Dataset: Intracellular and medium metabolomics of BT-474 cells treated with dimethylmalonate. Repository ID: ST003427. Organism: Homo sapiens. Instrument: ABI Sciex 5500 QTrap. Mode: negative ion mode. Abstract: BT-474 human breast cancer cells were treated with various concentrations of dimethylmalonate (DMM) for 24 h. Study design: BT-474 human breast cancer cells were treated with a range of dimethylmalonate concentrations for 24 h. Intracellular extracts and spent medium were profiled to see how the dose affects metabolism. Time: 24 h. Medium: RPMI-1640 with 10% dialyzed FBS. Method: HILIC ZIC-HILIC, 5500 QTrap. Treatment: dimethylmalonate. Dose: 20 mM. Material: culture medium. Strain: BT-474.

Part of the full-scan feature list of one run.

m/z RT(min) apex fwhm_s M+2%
78.960 5.29 4.0e2 4 -
78.960 5.51 8.2e2 5 -
78.960 5.53 5.1e2 7 -
78.960 5.58 3.7e2 6 -
78.960 5.59 6.9e2 9 -
79.957 5.62 6.0e2 11 -
78.960 5.65 3.1e2 9 -
99.009 5.72 2.1e3 16 -
408.011 5.83 1.0e2 17 -
79.957 5.95 1.8e3 8 -
78.960 5.96 4.0e2 7 -
88.040 6.11 1.9e4 13 -
120.012 6.13 2.3e4 27 -
88.040 6.20 5.7e4 4 -
88.040 6.29 2.0e5 6 -
88.040 6.34 2.1e5 5 -
102.056 6.39 8.7e6 10 -
128.035 6.39 3.0e6 9 -
88.040 6.39 1.4e5 3 -
78.960 6.40 5.1e2 13 -
78.960 6.44 5.1e2 5 -
79.957 6.46 1.4e6 8 -
88.040 6.61 3.6e6 7 -
115.004 6.62 7.7e5 7 -
88.040 6.66 3.4e6 5 -
115.004 6.66 9.1e5 5 -
87.009 6.75 4.4e3 17 -
71.014 6.78 4.2e4 4 -
78.960 6.78 4.1e2 33 -
73.033 6.91 4.4e5 9 -
99.009 6.91 5.2e4 9 -
79.957 7.02 1.4e3 6 -
79.957 7.18 2.6e3 11 -
120.012 7.24 2.8e6 11 -
74.007 7.24 9.8e5 11 -
120.012 7.28 6.1e4 12 -
115.004 7.47 2.2e5 11 -
71.014 7.47 7.9e4 11 -
78.960 7.66 1.3e3 4 -
78.960 7.97 1.2e3 9 -
173.009 8.15 3.8e3 65 -
71.014 8.20 4.9e4 29 -
111.009 8.22 3.7e4 65 -
111.009 8.65 4.2e4 46 -
78.960 8.78 1.7e3 7 -
78.960 9.01 6.7e2 7 -
78.960 9.12 8.6e2 4 -
173.009 9.24 4.2e3 254 -
78.960 9.49 7.7e2 3 -
78.960 9.77 3.8e2 5 -
156.078 12.84 2.6e5 17 -
131.083 12.87 3.9e6 18 -
